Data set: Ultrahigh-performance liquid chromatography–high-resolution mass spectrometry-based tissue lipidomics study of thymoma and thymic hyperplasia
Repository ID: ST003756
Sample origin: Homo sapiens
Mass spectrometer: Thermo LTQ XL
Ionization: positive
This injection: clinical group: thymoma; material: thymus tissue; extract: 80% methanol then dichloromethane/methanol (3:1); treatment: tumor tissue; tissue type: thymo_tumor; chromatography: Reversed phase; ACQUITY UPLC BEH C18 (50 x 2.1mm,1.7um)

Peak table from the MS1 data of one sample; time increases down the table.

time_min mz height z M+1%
0.71 817.978 1.7e4 2 89
0.71 145.169 1.7e4 - -
0.71 663.887 1.6e4 2 58
0.71 795.965 1.6e4 2 90
0.71 618.066 1.4e4 - -
0.71 588.383 1.2e4 - -
0.71 862.508 8.4e3 - -
0.72 653.423 4.4e4 2 65
0.72 328.232 3.8e4 - -
0.72 174.160 3.0e4 - -
0.72 631.410 2.7e4 2 80
0.72 609.398 2.2e4 2 72
0.72 707.913 2.2e4 2 56
0.72 159.027 1.1e4 - -
0.72 641.875 1.1e4 - -
0.72 162.119 9.8e3 - -
0.72 619.862 9.3e3 - -
0.72 565.370 9.2e3 - -
0.72 332.119 6.8e3 - -
0.72 204.114 6.0e3 - -
0.72 109.075 5.6e3 - -
0.74 390.356 2.2e4 - -
0.74 587.384 1.7e4 2 56
0.74 796.537 1.7e4 1 43
0.74 204.127 1.6e4 - -
0.74 370.294 7.8e3 - -
0.74 396.309 5.4e3 - -
0.75 175.001 8.6e4 - -
0.75 752.511 2.3e4 1 44
0.75 685.389 2.0e4 - -
0.75 112.086 1.6e4 - -
0.75 512.340 1.6e4 - -
0.75 490.327 1.5e4 - -
0.75 280.263 1.4e4 - -
0.75 442.256 1.1e4 - -
0.75 152.022 9.0e3 - -
0.75 840.562 8.2e3 - -
0.77 500.275 6.9e4 1 18
0.77 620.433 6.4e4 1 23
0.77 284.206 6.0e4 - -
0.77 258.279 5.1e4 - -
0.77 240.180 3.9e4 - -
0.77 664.460 3.8e4 1 36
0.77 708.486 3.7e4 1 29
0.77 638.326 3.1e4 1 36
0.77 641.362 2.5e4 - -
0.77 874.569 2.2e4 1 30
0.77 182.103 2.2e4 - -
0.77 918.595 1.6e4 1 47
0.77 851.473 1.4e4 - -
0.77 534.353 1.4e4 - -
0.77 962.622 1.3e4 - -
0.77 807.442 8.5e3 - -
0.77 570.279 5.4e3 - -
0.78 576.408 6.6e4 1 24
0.78 341.315 6.4e4 - -
0.78 372.310 5.6e4 - -
0.78 553.310 2.9e4 - -
0.78 597.337 2.7e4 1 26
0.78 786.517 1.9e4 - -
0.78 334.213 1.8e4 - -
0.78 830.543 1.6e4 - -
0.78 790.547 1.6e4 - -
0.78 432.286 1.2e4 - -
0.78 895.498 9.6e3 - -
0.78 878.600 8.5e3 - -
0.78 100.111 8.0e3 - -
0.78 484.381 7.0e3 - -
0.78 939.525 6.1e3 - -
0.78 129.065 5.3e3 - -
0.80 465.259 7.3e4 1 21
0.80 509.285 4.6e4 - -
0.80 548.272 3.8e4 1 28
0.80 428.335 2.6e4 - -
0.80 746.523 2.5e4 - -
0.80 343.331 2.4e4 - -
0.80 472.361 2.1e4 - -
0.80 606.292 1.3e4 - -
0.80 396.331 1.3e4 - -
0.80 427.066 1.2e4 - -
0.80 742.491 1.2e4 - -
0.80 767.451 9.7e3 - -
0.80 723.426 8.7e3 - -
0.80 317.114 6.2e3 - -
0.80 126.054 5.7e3 - -
0.82 564.246 3.8e4 1 31
0.82 416.335 3.7e4 1 23
0.82 421.233 3.7e4 1 19
0.82 398.325 3.5e4 1 36
0.82 1069.621 3.1e4 1 62
0.82 389.110 2.9e4 - -
0.82 448.340 2.5e4 - -
0.82 384.310 1.9e4 - -
0.82 377.207 1.6e4 - -
0.82 702.496 1.6e4 - -
0.82 406.137 1.5e4 - -
0.82 658.470 1.4e4 1 38
0.82 1051.575 1.4e4 1 103
0.82 352.304 1.4e4 - -
0.82 248.149 1.1e4 - -
0.82 440.357 1.1e4 - -
0.82 493.312 1.0e4 - -
0.82 336.229 1.0e4 - -
0.82 958.540 8.2e3 - -
0.82 154.072 7.5e3 - -
0.82 506.251 6.7e3 - -
0.82 635.374 6.7e3 - -
0.83 196.817 2.8e4 - -
0.83 284.295 2.4e4 - -
0.83 1087.667 1.8e4 - -
0.83 361.273 1.4e4 - -
0.83 545.319 1.3e4 - -
0.83 136.086 1.2e4 - -
0.83 532.277 1.2e4 - -
0.83 614.444 1.1e4 - -
0.83 562.227 1.0e4 - -
0.83 308.279 9.2e3 - -
0.83 1067.605 7.8e3 - -
0.83 516.306 7.7e3 - -
0.85 442.351 2.9e4 1 26
0.85 125.574 1.8e4 - -
0.85 452.276 1.7e4 - -
0.85 1063.666 1.7e4 - -
0.85 1025.559 1.4e4 - -
0.85 590.424 1.3e4 - -
0.85 418.388 1.1e4 - -
0.85 995.607 1.1e4 - -
0.85 959.543 9.3e3 - -
0.85 526.392 9.2e3 - -
0.85 390.320 7.1e3 - -
0.85 528.160 7.0e3 - -
0.85 546.394 5.9e3 - -
0.86 298.274 3.6e4 1 18
0.86 196.814 3.0e4 - -
0.86 1071.640 2.7e4 1 38
0.86 198.707 1.9e4 - -
0.86 130.086 1.8e4 - -
0.86 450.356 1.7e4 - -
0.86 468.366 1.7e4 - -
0.86 284.331 1.6e4 - -
0.86 566.261 1.5e4 - -
0.86 342.372 1.3e4 - -
0.86 794.823 1.2e4 - -
0.86 1041.530 1.2e4 - -
0.86 298.346 1.1e4 - -
0.86 530.288 1.1e4 - -
0.86 634.449 9.8e3 - -
0.86 411.249 8.1e3 - -
0.86 574.312 7.1e3 - -
0.86 241.433 5.8e3 - -
0.88 374.362 8.0e4 1 16
0.88 1029.590 7.8e4 1 50
0.88 542.320 3.8e4 1 30
0.88 572.254 2.1e4 1 37
0.88 979.574 2.1e4 - -
0.88 550.287 1.3e4 - -
0.88 429.217 1.0e4 - -
0.88 117.073 5.7e3 - -
0.88 315.342 5.7e3 - -
0.89 548.298 2.5e4 1 41
0.89 584.308 2.0e4 - -
0.89 688.517 1.7e4 - -
0.89 732.544 1.1e4 - -
0.89 429.239 6.2e3 - -
0.91 286.310 4.5e4 - -
0.91 600.465 3.1e4 1 32
0.91 508.337 2.9e4 - -
0.91 644.491 2.5e4 1 30
0.91 264.145 2.5e4 - -
0.91 530.342 2.3e4 1 32
0.91 342.335 1.9e4 - -
0.91 523.243 1.3e4 - -
0.91 476.372 1.2e4 - -
0.91 429.341 1.0e4 - -
0.91 576.329 9.4e3 - -
0.91 1073.645 6.6e3 - -
0.91 422.301 6.6e3 - -
0.92 556.439 4.1e4 1 21
0.92 997.622 4.1e4 1 46
0.92 1023.637 2.6e4 - -
0.92 479.331 6.4e3 - -
0.92 312.325 6.1e3 - -
0.92 1049.649 5.7e3 - -
0.94 452.372 8.2e4 1 23
0.94 512.413 5.2e4 1 20
0.94 533.343 1.3e4 - -
0.94 506.357 1.2e4 - -
0.94 577.369 8.9e3 - -
0.94 654.330 6.9e3 - -
0.94 184.069 6.8e3 - -
0.95 444.367 6.0e4 1 20
0.95 468.388 4.8e4 1 19
0.95 1059.639 1.8e4 - -
0.95 478.320 1.8e4 1 47
0.95 568.277 1.3e4 - -
0.95 1015.668 1.1e4 - -
0.95 1068.703 9.5e3 - -
0.95 496.663 7.8e3 - -
0.95 478.310 7.6e3 - -
0.95 278.247 6.0e3 - -
0.97 124.086 3.6e4 - -
0.97 566.300 3.1e4 - -
0.97 478.325 2.8e4 1 30
0.97 497.303 1.9e4 - -
0.97 198.713 1.9e4 - -
0.97 1013.649 1.8e4 - -
0.97 570.455 1.2e4 - -
0.97 124.337 1.2e4 - -
0.97 552.303 1.2e4 - -
0.97 618.086 1.1e4 - -
0.97 480.288 1.1e4 - -
0.97 965.757 1.1e4 - -
0.97 497.625 1.0e4 - -
0.97 468.343 1.0e4 - -
0.97 627.406 9.9e3 - -
0.97 352.320 9.6e3 - -
0.97 198.716 9.0e3 - -
0.97 124.211 8.3e3 - -
0.97 499.566 6.9e3 - -
0.97 127.276 6.8e3 - -
0.97 494.328 6.5e3 - -
0.97 592.316 6.5e3 - -
0.98 1015.626 6.5e4 1 39
0.98 560.308 5.5e4 1 32
0.98 424.362 3.7e4 - -
0.98 1043.701 2.8e4 1 51
0.98 1051.668 2.5e4 1 58
0.98 497.372 2.5e4 - -
0.98 1009.621 1.8e4 1 75
0.98 816.870 1.6e4 - -
0.98 504.339 1.5e4 - -
0.98 429.227 1.4e4 - -
0.98 1024.641 1.4e4 - -
0.98 414.356 1.4e4 - -
0.98 794.813 1.2e4 - -
0.98 130.590 1.1e4 - -
0.98 772.845 9.4e3 - -
0.98 1039.664 9.4e3 1 98
0.98 241.442 7.9e3 - -
0.98 860.895 7.9e3 - -
0.98 1011.538 7.8e3 - -
0.98 496.089 7.3e3 - -
0.98 497.581 6.7e3 - -
0.98 620.390 6.3e3 - -
0.98 614.481 6.2e3 - -
0.98 196.738 5.7e3 - -
0.98 196.898 5.6e3 - -
1.00 496.381 4.6e4 1 28
1.00 496.394 3.4e4 - -
1.00 1001.653 2.7e4 1 71
1.00 496.275 2.7e4 - -
1.00 1041.640 2.4e4 1 67
1.00 949.620 2.3e4 1 52
1.00 478.388 2.2e4 - -
1.00 496.431 2.1e4 - -
1.00 959.605 1.8e4 - -
1.00 910.541 1.7e4 1 37
1.00 518.262 1.1e4 - -
1.00 526.429 1.0e4 - -
1.00 538.348 1.0e4 - -
1.00 787.519 1.0e4 - -
1.00 505.342 9.7e3 - -
1.00 594.374 9.7e3 - -
1.00 550.268 8.8e3 - -
1.00 666.431 8.6e3 - -
1.00 315.352 7.3e3 - -
1.00 757.835 6.4e3 - -
1.01 409.341 2.6e4 - -
1.01 380.336 2.5e4 - -
1.01 556.337 1.8e4 - -
1.01 198.709 1.7e4 - -
1.01 128.070 1.5e4 - -
1.01 534.448 1.4e4 - -
1.01 482.403 1.4e4 - -
1.01 512.368 1.3e4 - -
1.01 389.289 8.7e3 - -
1.01 981.589 7.4e3 - -
1.01 723.149 6.0e3 - -
1.01 251.143 6.0e3 - -
1.01 540.363 6.0e3 - -
1.03 402.393 5.5e4 1 28
1.03 326.377 5.0e4 - -
1.03 506.322 4.7e4 1 34
1.03 336.310 3.6e4 - -
1.03 384.346 2.6e4 1 23
1.03 312.362 2.5e4 - -
1.03 429.403 1.8e4 - -
1.03 678.454 1.5e4 3 128
1.03 438.377 1.5e4 - -
1.03 147.112 1.4e4 - -
1.03 282.279 1.2e4 - -
1.03 369.309 1.1e4 - -
1.03 708.473 1.0e4 - -
1.03 254.247 9.8e3 - -
1.03 707.805 9.5e3 - -
1.03 531.271 8.8e3 - -
1.03 364.341 7.6e3 - -
1.04 292.284 9.5e3 - -
1.04 133.105 7.0e3 - -
1.06 297.290 7.1e4 1 14
1.06 574.384 1.8e4 - -
1.06 693.463 1.4e4 3 64
1.06 394.351 1.2e4 - -
1.06 760.575 5.4e3 - -
1.07 964.636 2.1e4 2 115
1.07 649.102 2.0e4 3 105
1.07 325.321 1.6e4 - -
1.07 986.652 1.3e4 2 94
1.07 650.437 1.2e4 - -
1.07 536.369 1.1e4 - -
1.07 350.325 1.1e4 - -
1.07 646.389 7.3e3 - -
1.07 411.285 7.0e3 - -
1.07 623.314 7.0e3 - -
1.07 716.548 6.4e3 - -
1.09 583.322 7.6e4 1 24
1.09 314.341 3.5e4 - -
1.09 942.624 2.9e4 2 102
1.09 532.337 2.7e4 1 27
1.09 663.778 2.1e4 3 121
1.09 554.173 6.8e3 - -
1.09 585.267 6.1e3 - -
1.09 1012.142 6.0e3 - -
1.11 232.173 2.2e4 - -
1.11 619.753 1.5e4 3 100
1.11 355.305 1.1e4 - -
1.11 672.522 1.1e4 - -
1.11 119.089 6.5e3 - -
1.12 898.600 7.3e4 2 102
1.12 920.612 4.5e4 2 92
1.12 558.353 3.4e4 1 18
1.12 634.427 2.2e4 3 89
1.12 600.400 1.4e4 1 34
1.12 628.496 1.4e4 - -
1.12 464.312 1.1e4 - -
1.12 605.076 9.9e3 3 77
1.12 354.335 9.8e3 - -
1.12 370.367 6.7e3 - -
1.12 556.394 6.6e3 - -
1.14 436.341 3.8e4 1 23
1.14 318.300 2.9e4 - -
1.14 182.103 1.5e4 - -
1.14 440.312 1.5e4 - -
1.14 103.122 1.3e4 - -
1.14 270.315 1.2e4 - -
1.14 449.347 1.0e4 - -
1.14 399.393 9.6e3 - -
1.14 328.295 9.2e3 - -
1.14 534.389 8.6e3 - -
1.14 645.462 6.2e3 - -
1.16 480.403 5.7e4 1 19
1.16 116.143 2.1e4 - -
1.16 399.368 1.8e4 - -
1.16 584.470 1.6e4 1 26
1.16 300.289 9.2e3 - -
1.16 324.216 7.1e3 - -
1.16 240.180 5.8e3 - -
1.17 354.311 4.8e4 1 12
1.17 540.444 1.6e4 1 27
1.17 834.073 6.5e3 - -
1.19 283.274 7.6e4 1 12
1.19 832.560 6.9e4 2 76
1.19 422.346 8.3e3 - -
1.21 431.383 6.8e4 1 16
1.21 511.518 2.4e4 - -
1.21 524.312 1.8e4 1 29
1.21 496.373 1.5e4 1 32
1.21 496.418 1.4e4 1 21
1.21 524.479 8.8e3 - -
1.21 524.196 6.9e3 - -
1.21 524.523 6.5e3 - -
1.21 524.219 5.7e3 - -
1.22 228.196 8.0e4 1 8
1.22 562.325 3.5e4 1 26
1.22 309.289 1.4e4 1 25
1.22 488.392 8.7e3 - -
1.22 273.290 8.3e3 - -
1.22 566.337 8.3e3 - -
1.22 1025.654 6.8e3 1 94
1.22 561.533 6.2e3 - -
1.22 662.319 5.6e3 - -
1.24 546.351 6.9e4 1 21
1.24 810.547 4.7e4 2 129
1.24 525.389 2.0e4 - -
1.24 594.332 1.8e4 1 20
1.24 1071.688 1.6e4 1 60
1.24 525.353 1.6e4 - -
1.24 131.094 1.4e4 - -
1.24 198.701 7.2e3 - -
1.24 376.292 5.7e3 - -
1.24 448.184 5.6e3 - -
1.25 788.533 3.9e4 2 70
1.25 452.393 1.3e4 - -
1.25 458.304 1.3e4 1 31
1.25 507.358 8.2e3 - -
1.25 506.352 7.9e3 - -
1.25 151.096 6.5e3 - -
1.25 398.433 6.4e3 - -
1.27 524.351 3.9e4 1 54
1.27 766.520 3.0e4 2 93
